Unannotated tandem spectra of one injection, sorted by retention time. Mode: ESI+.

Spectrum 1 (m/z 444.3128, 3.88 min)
163.075:999 295.187:988 300.239:749 221.162:726 204.103:715 411.287:715 393.258:693 255.100:670 317.121:670 411.331:670

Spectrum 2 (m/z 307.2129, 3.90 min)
247.183:999 223.145:666 172.013:656 208.102:646 151.032:636 270.189:616 83.084:605 204.177:596 161.136:575 245.144:565

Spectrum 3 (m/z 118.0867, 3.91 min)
118.087:999 116.965:171 118.148:96

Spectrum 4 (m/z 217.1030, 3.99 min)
135.116:999 201.087:912 154.123:862 177.087:800 91.051:750 125.060:650 155.072:637 183.100:575 200.079:537 160.990:500

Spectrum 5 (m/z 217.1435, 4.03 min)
217.140:999 200.003:402 135.119:324 91.057:283 173.087:263 89.057:247 175.085:206 111.039:190 201.155:77

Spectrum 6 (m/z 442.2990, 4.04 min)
442.303:999 103.076:476 153.106:302 137.141:254 147.106:243 425.153:240 99.044:232 148.109:229 287.192:229 224.140:225

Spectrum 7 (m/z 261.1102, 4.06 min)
261.106:999 147.124:196 214.153:196 192.965:182 95.047:166 117.073:155 213.069:133 185.172:120 107.087:117 207.131:103

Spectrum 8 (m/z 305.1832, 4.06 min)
245.153:999 153.022:705 185.153:705 199.169:604 99.046:520 260.212:504 246.166:495 141.056:420 137.064:403 287.124:403

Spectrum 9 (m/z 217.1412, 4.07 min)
199.105:999 183.100:796 153.123:765 101.060:703 91.053:640 201.082:531 201.115:484 217.139:468

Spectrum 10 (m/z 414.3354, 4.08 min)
414.334:999 302.687:261 179.114:254 301.112:240 323.208:237 95.086:209 282.154:205 281.070:198 358.236:198 387.206:198

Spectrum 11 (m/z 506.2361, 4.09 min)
309.143:999 184.103:595 162.067:541 413.317:473 503.303:450 310.140:442 149.023:435 233.073:435 293.172:427 326.066:420

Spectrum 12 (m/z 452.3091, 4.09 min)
139.047:999 156.104:760 76.041:708 287.256:700 452.310:700 129.080:606 201.121:598 293.165:589 121.105:546 390.468:546

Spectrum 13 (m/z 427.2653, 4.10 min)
427.268:999 141.089:256 395.279:232 93.067:226 198.071:206 232.994:189 111.044:186 157.074:186 365.215:186 143.091:183

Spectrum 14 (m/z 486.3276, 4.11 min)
486.323:999 432.245:435 461.784:408 355.877:370 254.129:354 167.968:349 241.096:349 331.201:349 365.139:349 402.102:349

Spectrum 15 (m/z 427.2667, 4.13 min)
427.265:999 181.056:333 133.085:304 156.094:300 348.234:300 387.026:295 211.098:290 109.100:285 197.104:285 269.161:281

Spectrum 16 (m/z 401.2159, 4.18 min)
210.091:999 384.157:957 331.024:930 183.099:916 213.109:916 143.106:902 115.040:860 250.086:846 323.104:846 167.106:805

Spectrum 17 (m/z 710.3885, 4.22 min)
278.190:999 279.194:291 261.111:110 278.242:106 658.361:102 468.670:98 676.593:89 426.232:88 463.297:84 279.117:82

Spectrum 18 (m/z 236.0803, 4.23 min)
113.061:999 214.083:939 185.010:910 145.015:850 155.076:835 219.160:671 181.059:417

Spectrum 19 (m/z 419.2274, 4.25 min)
387.237:999 245.140:993 125.100:821 401.215:808 217.143:789 227.128:744 213.113:604 171.103:535 402.216:535 189.132:528

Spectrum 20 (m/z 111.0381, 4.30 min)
97.028:999 111.035:519 88.021:496 99.012:385 79.075:197

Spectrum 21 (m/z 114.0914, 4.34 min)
114.090:999 75.797:213 96.083:151

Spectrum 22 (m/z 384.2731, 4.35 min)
384.278:999 183.100:598 281.183:582 365.260:551 127.089:543 235.135:519 279.097:503 286.175:503 95.090:496 99.044:496

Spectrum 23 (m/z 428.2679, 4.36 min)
428.264:999 248.175:884 375.244:845 408.228:820 97.063:794 387.057:794 234.079:781 303.150:769 196.142:717 187.081:704

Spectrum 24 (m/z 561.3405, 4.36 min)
167.069:999 556.558:971 163.116:917 221.136:917 249.003:903 456.323:903 547.265:876 133.085:848 102.070:821 191.147:821

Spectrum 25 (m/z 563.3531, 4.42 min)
563.354:999 479.212:875 530.374:690 489.388:654 178.089:637 449.285:619 181.126:610 193.089:592 151.110:566 207.108:548

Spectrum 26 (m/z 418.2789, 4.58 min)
127.075:999 276.133:965 219.139:874 261.146:829 223.133:772 332.226:715 113.060:704 147.061:704 189.105:681 359.264:659

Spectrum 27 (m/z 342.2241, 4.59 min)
324.214:999 163.075:737 307.196:621 189.116:577 228.121:577 325.202:577 281.213:506 101.100:500 131.045:474 291.211:461

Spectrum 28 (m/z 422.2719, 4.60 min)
387.241:999 388.246:497 171.104:490 171.828:466 200.164:442 295.187:406 183.089:400 405.221:394 307.015:381 209.156:369

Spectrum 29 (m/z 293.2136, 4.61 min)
214.916:999 107.072:874 275.050:846 109.098:833 143.108:763 234.079:763 101.058:749 195.103:749 160.061:708 275.258:638

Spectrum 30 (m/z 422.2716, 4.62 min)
420.243:999 211.173:589 322.179:521 387.237:521 219.121:478 149.103:470 404.289:461 185.088:452 205.118:452 245.134:435

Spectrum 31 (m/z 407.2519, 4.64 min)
407.257:999 121.038:595 225.094:416 392.253:410 139.052:404 177.045:364 313.070:364 209.153:358 387.241:358 189.039:352

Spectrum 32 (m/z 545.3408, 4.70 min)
314.916:999 127.075:891 155.097:842 100.071:831 102.070:831 183.138:819 225.163:795 283.210:782 172.102:746 243.149:734

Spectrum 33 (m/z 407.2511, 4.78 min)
407.252:999 121.038:391 155.107:326 139.050:317 189.121:311 185.773:302 191.138:297 233.185:282 243.146:277 395.164:277

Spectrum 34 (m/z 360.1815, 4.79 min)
163.076:999 93.067:529 339.186:509 167.072:450 165.079:443 107.068:437 139.120:423 105.039:404 159.126:384 246.187:384

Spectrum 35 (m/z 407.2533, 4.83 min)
407.258:999 405.215:425 184.127:345 201.163:322 125.102:313 160.990:308 218.128:303 139.051:299 359.037:290 405.353:275

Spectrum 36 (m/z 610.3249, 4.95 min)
607.352:999 355.037:606 259.135:580 148.063:572 265.167:563 333.117:546 187.149:538 123.045:521 316.284:512 589.292:478

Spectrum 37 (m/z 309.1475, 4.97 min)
309.152:999 171.080:529 145.110:482 229.081:441 163.111:430 147.078:412 167.108:395 235.129:389 256.098:383 238.068:360

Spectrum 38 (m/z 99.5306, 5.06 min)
88.022:999 87.005:571 97.028:562 81.357:500 88.527:464

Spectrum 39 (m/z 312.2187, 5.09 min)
294.248:999 279.233:769 165.099:645 134.094:575 279.191:566 192.118:548 304.682:504 149.088:477 215.175:477 295.207:477

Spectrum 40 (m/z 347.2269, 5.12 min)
347.232:999 329.203:477 192.120:469 189.167:462 133.099:447 240.142:447 187.051:439 124.026:431 313.218:431 345.198:431

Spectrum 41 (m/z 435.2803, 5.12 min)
435.282:999 181.054:817 139.075:660 374.154:652 291.238:643 133.108:625 277.131:547 316.134:547 143.106:495 421.365:495

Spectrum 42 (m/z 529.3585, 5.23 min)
338.264:999 495.400:888 157.084:838 133.083:802 211.167:789 283.146:789 327.226:777 164.115:752 519.002:740 527.248:728

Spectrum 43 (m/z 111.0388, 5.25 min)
99.013:999 88.022:890 97.024:859 102.034:859 111.037:859 100.029:827 79.017:812 91.024:765 98.903:219

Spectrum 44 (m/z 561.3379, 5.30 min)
561.337:999 89.059:604 389.290:588 99.046:564 387.245:564 171.103:532 329.986:483 503.285:483 552.210:483 190.120:475

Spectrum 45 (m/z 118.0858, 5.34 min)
118.085:999 101.330:140

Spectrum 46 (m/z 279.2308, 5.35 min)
279.232:999 217.145:598 119.088:582 193.103:559 168.091:511 90.979:480 205.101:425 151.063:417 109.104:409 165.161:401

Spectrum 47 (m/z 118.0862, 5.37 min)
118.086:999 84.042:213

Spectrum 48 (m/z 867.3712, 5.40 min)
453.163:999 133.088:535 250.161:423 465.293:332 455.166:307 543.338:303 438.202:282 397.249:270 177.114:257 454.178:253

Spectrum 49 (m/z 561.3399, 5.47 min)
520.992:999 376.269:893 345.194:879 511.278:839 175.146:813 360.889:799 386.221:799 343.181:786 365.223:786 395.224:786

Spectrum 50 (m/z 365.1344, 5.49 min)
365.134:999 151.098:726 178.102:726 209.156:445 249.992:445 306.180:445 225.157:427 239.164:427 226.959:409 300.243:409

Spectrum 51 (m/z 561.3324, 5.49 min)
561.338:999 140.070:355 157.141:340 369.127:335 434.202:335 515.778:314 543.315:314 87.050:309 321.120:304 243.215:299

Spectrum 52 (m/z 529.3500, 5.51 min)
338.981:999 514.560:864 349.169:810 227.013:783 153.089:756 188.133:756 277.214:756 191.045:742 507.500:742 377.222:729

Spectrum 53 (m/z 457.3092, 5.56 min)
125.098:999 319.178:669 236.161:642 263.167:580 311.128:580 108.919:553 195.133:535 337.111:500 223.151:473 353.152:473

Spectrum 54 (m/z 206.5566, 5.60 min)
105.033:999 195.046:596 197.015:534 160.990:356 95.053:324 125.966:319 162.135:303 204.051:303 179.005:277 106.040:241

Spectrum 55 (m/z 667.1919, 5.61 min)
353.077:999 338.107:443 355.232:415 663.431:410 528.327:393 167.108:370 646.823:365 206.056:331 354.108:320 475.312:314

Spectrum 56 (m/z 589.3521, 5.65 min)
289.143:999 120.956:386 510.403:295 288.923:265 335.018:246 291.201:242 447.105:238 273.151:231 322.274:231 519.360:231

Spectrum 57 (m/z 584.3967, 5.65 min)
284.189:999 303.261:588 145.106:546 377.265:537 139.110:470 289.183:462 307.346:462 345.206:462 379.252:445 210.146:437

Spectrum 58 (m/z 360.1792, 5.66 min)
163.073:999 341.131:592 281.020:391 105.035:375 165.079:333 217.140:333 125.089:328 192.954:317 324.227:312 106.034:307

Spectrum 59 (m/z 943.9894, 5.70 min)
943.986:999 758.902:588 587.368:508 245.153:500 321.202:491 375.252:491 293.155:475 633.379:451 829.341:427 432.245:419

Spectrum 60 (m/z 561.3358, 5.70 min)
559.359:999 299.200:868 345.204:854 256.967:810 382.196:810 291.184:796 384.056:781 466.263:781 507.334:767 277.220:738

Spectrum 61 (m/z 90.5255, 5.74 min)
88.022:999 79.018:344

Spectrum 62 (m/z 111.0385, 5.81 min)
99.012:999 88.028:778 97.032:610 108.988:337 109.131:242

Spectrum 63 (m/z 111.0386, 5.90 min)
88.024:999 99.012:855 79.016:841 96.011:749 74.977:723

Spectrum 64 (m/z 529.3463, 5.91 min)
413.281:999 529.350:963 185.134:903 193.164:879 229.223:842 313.109:831 399.243:795 131.080:782 259.123:674 337.205:674

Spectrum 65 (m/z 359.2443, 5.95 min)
217.141:999 341.239:628 163.079:445 150.066:361 227.172:361 105.036:340 213.162:319 231.213:319 98.102:309 171.138:309

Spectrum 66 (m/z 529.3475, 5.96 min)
529.341:999 140.067:323 495.374:323 221.151:312 515.340:302 151.034:291 231.150:291 185.113:286 369.242:286 132.090:281

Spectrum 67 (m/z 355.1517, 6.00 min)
355.155:999 263.238:554 121.103:393 135.116:336 81.076:327 275.206:327 205.167:317 127.078:312 179.091:303 294.208:284

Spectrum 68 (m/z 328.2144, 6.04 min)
231.231:999 309.205:539 249.262:481 248.257:476 326.323:476 171.131:418 267.263:344 241.133:322 169.192:317 219.210:312

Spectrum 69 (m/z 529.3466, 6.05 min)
529.350:999 415.281:660 277.207:635 295.239:618 527.352:618 207.114:610 473.425:542 101.058:533 329.205:517 300.981:491

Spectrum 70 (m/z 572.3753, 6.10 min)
133.086:999 293.206:571 470.298:541 219.154:533 427.217:533 256.833:518 249.153:488 421.166:481 291.191:473 83.051:466

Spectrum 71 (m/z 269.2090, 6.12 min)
135.010:999 250.951:945 183.133:851 125.094:810 213.113:783 109.098:716 174.126:675 225.225:675 163.151:635 235.202:635

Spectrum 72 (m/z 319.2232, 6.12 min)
319.225:999 215.001:617 147.006:565 305.272:521 256.267:460 221.074:452 301.163:374 317.203:365 241.148:321 177.122:261

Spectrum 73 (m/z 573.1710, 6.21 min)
573.172:999 209.149:246 520.325:224 571.425:221 109.102:214 493.208:211 161.114:204 334.847:195 273.223:191 319.295:191

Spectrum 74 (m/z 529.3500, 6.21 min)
529.348:999 399.180:741 396.121:620 126.102:604 149.137:588 177.106:564 233.082:491 275.096:491 163.108:467 413.163:459

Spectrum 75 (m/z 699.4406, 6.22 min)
699.444:999 243.149:384 264.976:316 368.219:298 287.168:289 125.095:285 417.255:285 668.284:271 215.141:267 279.210:267

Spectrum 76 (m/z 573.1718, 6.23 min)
573.170:999 191.108:278 99.079:249 398.046:238 321.202:234 364.820:234 151.134:230 291.123:227 227.156:212 441.297:212

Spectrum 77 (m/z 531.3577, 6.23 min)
531.362:999 529.348:562 393.214:468 346.677:364 291.235:333 388.263:333 383.137:302 313.158:291 245.147:286 200.138:265

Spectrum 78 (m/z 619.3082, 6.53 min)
619.309:999 499.358:123 308.228:84 321.236:82 283.160:80 336.267:80 567.350:79 140.073:78 89.061:77 502.380:75

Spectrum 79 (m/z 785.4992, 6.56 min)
689.531:999 688.521:904 133.086:347 766.208:332 693.477:244 257.241:219 327.197:216 488.895:213 672.495:192 177.105:189

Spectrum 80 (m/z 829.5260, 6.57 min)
732.547:999 733.541:477 737.509:471 227.102:445 541.268:445 289.132:439 133.089:414 177.111:414 501.373:414 230.078:401

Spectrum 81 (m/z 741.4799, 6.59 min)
644.493:999 201.135:555 645.492:533 177.110:350 307.182:350 647.293:328 460.281:322 442.350:311 428.187:305 117.116:294

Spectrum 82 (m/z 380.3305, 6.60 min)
380.330:999 195.122:214 361.297:201 175.965:180 258.100:167 109.075:164 271.186:164 93.071:149 227.142:149 112.083:146

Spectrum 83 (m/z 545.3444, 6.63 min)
529.327:999 545.349:950 175.114:888 543.301:789 144.111:765 388.212:752 109.102:728 258.272:728 543.370:728 277.184:715

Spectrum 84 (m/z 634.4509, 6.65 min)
634.444:999 133.085:483 632.386:392 556.436:368 109.098:349 305.870:335 337.109:330 131.070:311 248.211:306 241.898:301

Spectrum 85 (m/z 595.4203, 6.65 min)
586.910:999 595.420:685 175.106:522 576.368:522 544.390:509 279.233:496 176.081:470 593.377:457 101.060:444 163.075:438

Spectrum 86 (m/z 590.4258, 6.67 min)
590.419:999 209.115:559 243.208:387 247.211:381 309.188:360 588.462:360 173.126:354 318.195:354 89.059:328 219.195:328

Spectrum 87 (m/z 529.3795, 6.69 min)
133.086:999 523.341:703 177.113:650 199.123:597 527.324:558 295.688:543 521.856:543 520.870:524 301.274:514 521.369:490

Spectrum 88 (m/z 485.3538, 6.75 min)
89.057:999 483.342:939 392.751:855 133.086:818 477.342:757 95.090:613 468.827:598 476.852:598 454.830:575 384.241:553

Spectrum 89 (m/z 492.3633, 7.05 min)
133.087:999 484.345:925 143.106:741 384.230:729 486.328:693 392.745:595 483.851:582 243.151:558 91.077:521 181.121:502

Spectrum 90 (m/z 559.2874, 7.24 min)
559.288:999 479.390:102 339.731:92 479.326:88 221.144:87 431.282:78 485.345:76 142.937:74 291.147:74 237.069:71

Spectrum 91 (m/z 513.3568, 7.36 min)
513.356:999 455.318:454 397.269:400 439.270:327 165.089:300 511.358:295 120.933:291 301.695:291 329.306:286 144.073:277

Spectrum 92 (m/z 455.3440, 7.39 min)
340.212:999 446.832:933 89.060:889 447.331:801 449.303:656 177.112:625 188.103:506 85.103:471 438.321:462 449.841:418

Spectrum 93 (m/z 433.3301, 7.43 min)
135.118:999 329.182:839 89.058:791 424.821:775 117.092:639 417.334:631 179.130:623 353.323:623 193.070:583 157.089:551

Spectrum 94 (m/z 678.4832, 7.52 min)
678.484:999 658.501:101 168.107:95 299.197:88 330.210:86 349.262:82 421.329:81 674.534:81 95.084:80 257.142:78

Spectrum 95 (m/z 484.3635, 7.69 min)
89.059:999 475.851:920 476.343:852 265.158:767 373.215:744 371.233:721 362.220:704 177.107:658 221.134:630 370.732:590

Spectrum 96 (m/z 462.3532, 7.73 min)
340.208:999 133.083:818 454.835:787 453.839:733 199.119:642 348.725:569 315.237:539 106.953:478 97.101:460 102.066:442

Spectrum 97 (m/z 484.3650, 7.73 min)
481.374:999 133.087:987 315.248:917 107.072:870 112.146:858 89.061:847 312.782:847 89.074:811 124.077:811 172.128:811

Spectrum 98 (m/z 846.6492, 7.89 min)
846.648:999 173.154:385 115.113:176 175.143:127 829.612:101 588.887:98 609.386:97 111.115:84 176.131:83 328.237:83

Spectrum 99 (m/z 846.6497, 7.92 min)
846.649:999 115.111:285 173.154:254 117.088:219 336.183:155 116.126:139 253.107:139 177.106:132 829.662:132 174.157:128

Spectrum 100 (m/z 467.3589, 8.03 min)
407.331:999 467.361:378 239.145:229 449.383:225 465.343:220 408.329:187 450.384:110 85.104:101 340.204:100 409.337:94

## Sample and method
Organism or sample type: Homo sapiens
MS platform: maXis
Clinical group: healthy
Time: week 9
Treatment: personal products resumed
Method: C18 positive ESI, maXis Q-TOF
Material: skin swab, Arm
Dataset: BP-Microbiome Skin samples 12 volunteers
